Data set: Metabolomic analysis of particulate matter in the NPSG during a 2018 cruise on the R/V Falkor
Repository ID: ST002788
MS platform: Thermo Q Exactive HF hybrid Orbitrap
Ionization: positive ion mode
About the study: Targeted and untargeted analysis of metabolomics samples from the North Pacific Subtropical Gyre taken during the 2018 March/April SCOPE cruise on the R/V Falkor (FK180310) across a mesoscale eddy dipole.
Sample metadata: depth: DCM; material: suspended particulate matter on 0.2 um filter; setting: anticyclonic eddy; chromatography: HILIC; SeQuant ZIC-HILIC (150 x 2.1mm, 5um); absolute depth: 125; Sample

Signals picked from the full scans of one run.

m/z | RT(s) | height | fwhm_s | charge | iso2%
266.913 | 572 | 5.4e4 | 10 | - | -
115.059 | 572 | 5.1e4 | 10 | - | -
277.906 | 572 | 5.0e4 | 15 | - | -
162.076 | 572 | 4.9e4 | 10 | - | -
185.987 | 572 | 4.7e4 | 13 | - | -
105.045 | 572 | 4.4e4 | 17 | - | -
279.903 | 572 | 3.9e4 | 7 | - | -
265.929 | 573 | 1.6e5 | 15 | - | -
295.928 | 573 | 1.5e5 | 13 | - | -
198.965 | 573 | 1.3e5 | 16 | - | -
385.849 | 573 | 8.6e4 | 13 | - | -
206.987 | 573 | 7.5e4 | 75 | - | -
186.971 | 573 | 7.0e4 | 24 | - | -
716.025 | 573 | 6.5e4 | 14 | - | -
305.908 | 573 | 6.5e4 | 14 | - | -
211.978 | 573 | 5.3e4 | 35 | - | -
160.977 | 573 | 5.0e4 | 22 | - | -
343.005 | 573 | 4.1e4 | 14 | - | -
303.902 | 574 | 8.4e4 | 15 | - | -
299.909 | 574 | 6.6e4 | 11 | - | -
386.850 | 574 | 3.9e4 | 5 | - | -
269.105 | 575 | 9.8e4 | 16 | - | -
315.880 | 575 | 6.1e4 | 11 | - | -
275.956 | 576 | 1.6e5 | 17 | - | -
279.950 | 576 | 1.2e5 | 13 | - | -
294.885 | 576 | 8.8e4 | 12 | - | -
381.855 | 576 | 4.7e4 | 6 | - | -
277.953 | 577 | 1.6e5 | 17 | - | -
250.907 | 577 | 1.6e5 | 15 | - | -
254.901 | 577 | 7.3e4 | 19 | - | -
95.546 | 577 | 6.1e4 | 65 | - | -
218.960 | 578 | 1.3e5 | 6 | - | -
200.962 | 578 | 1.0e5 | 14 | - | -
296.882 | 578 | 6.4e4 | 13 | - | -
236.926 | 578 | 6.2e4 | 16 | - | -
236.971 | 578 | 5.7e4 | 7 | - | -
202.041 | 579 | 1.7e5 | 27 | - | -
216.963 | 579 | 1.5e5 | 6 | - | -
261.984 | 579 | 1.2e5 | 8 | - | -
232.941 | 579 | 1.2e5 | 7 | - | -
217.008 | 579 | 9.7e4 | 10 | - | -
234.938 | 579 | 8.4e4 | 5 | - | -
234.974 | 579 | 7.0e4 | 9 | - | -
262.950 | 579 | 6.6e4 | 6 | - | -
161.033 | 579 | 5.9e4 | 10 | - | -
273.967 | 579 | 5.9e4 | 7 | - | -
260.953 | 579 | 5.7e4 | 7 | - | -
234.097 | 579 | 5.2e4 | 6 | - | -
93.022 | 579 | 5.1e4 | 16 | - | -
185.031 | 580 | 2.7e5 | 23 | - | -
242.987 | 580 | 1.3e5 | 9 | - | -
99.980 | 580 | 1.1e5 | 20 | - | -
256.988 | 580 | 9.7e4 | 6 | - | -
244.984 | 580 | 8.1e4 | 7 | - | -
202.992 | 580 | 7.6e4 | 8 | - | -
244.018 | 580 | 7.5e4 | 7 | - | -
197.096 | 580 | 6.8e4 | 12 | - | -
258.984 | 580 | 6.6e4 | 4 | - | -
148.043 | 580 | 4.9e4 | 7 | - | -
139.972 | 580 | 4.7e4 | 8 | - | -
216.972 | 580 | 1.9e5 | 9 | - | -
145.001 | 580 | 1.2e5 | 20 | - | -
286.976 | 580 | 1.0e5 | 7 | - | -
180.999 | 580 | 7.9e4 | 13 | - | -
157.971 | 580 | 5.4e4 | 4 | - | -
101.978 | 580 | 5.3e4 | 5 | - | -
117.991 | 580 | 5.1e4 | 10 | - | -
218.139 | 581 | 2.1e5 | 21 | - | -
124.038 | 581 | 2.0e5 | 200 | - | -
220.118 | 581 | 1.9e5 | 19 | - | -
210.076 | 581 | 7.6e4 | 15 | - | -
119.069 | 581 | 5.2e4 | 14 | - | -
256.001 | 581 | 4.3e4 | 7 | - | -
190.107 | 582 | 2.8e5 | 16 | - | -
156.077 | 582 | 2.3e5 | 13 | - | -
199.006 | 582 | 2.2e5 | 197 | - | -
396.970 | 582 | 1.1e5 | 59 | - | -
137.060 | 582 | 6.7e4 | 59 | - | -
95.049 | 582 | 6.6e4 | 11 | - | -
129.066 | 582 | 6.4e4 | 12 | - | -
439.995 | 582 | 6.3e4 | 21 | - | -
279.001 | 582 | 5.8e4 | 21 | - | -
190.956 | 582 | 4.9e4 | 5 | - | -
189.076 | 582 | 4.8e4 | 8 | - | -
397.971 | 582 | 4.7e4 | 11 | - | -
149.060 | 582 | 3.9e4 | 7 | - | -
140.004 | 583 | 2.8e5 | 184 | - | -
110.072 | 583 | 2.5e5 | 70 | - | -
206.102 | 583 | 2.2e5 | 17 | - | -
126.041 | 583 | 2.0e5 | 201 | - | -
165.064 | 583 | 1.7e5 | 85 | - | -
151.087 | 583 | 1.3e5 | 149 | - | -
171.065 | 583 | 1.1e5 | 116 | - | -
352.980 | 583 | 8.1e4 | 30 | - | -
254.999 | 583 | 5.7e4 | 11 | - | -
126.091 | 583 | 5.7e4 | 9 | - | -
165.127 | 583 | 5.7e4 | 25 | - | -
257.102 | 583 | 5.7e4 | 17 | - | -
167.071 | 583 | 4.9e4 | 13 | - | -
199.133 | 583 | 4.5e4 | 8 | - | -
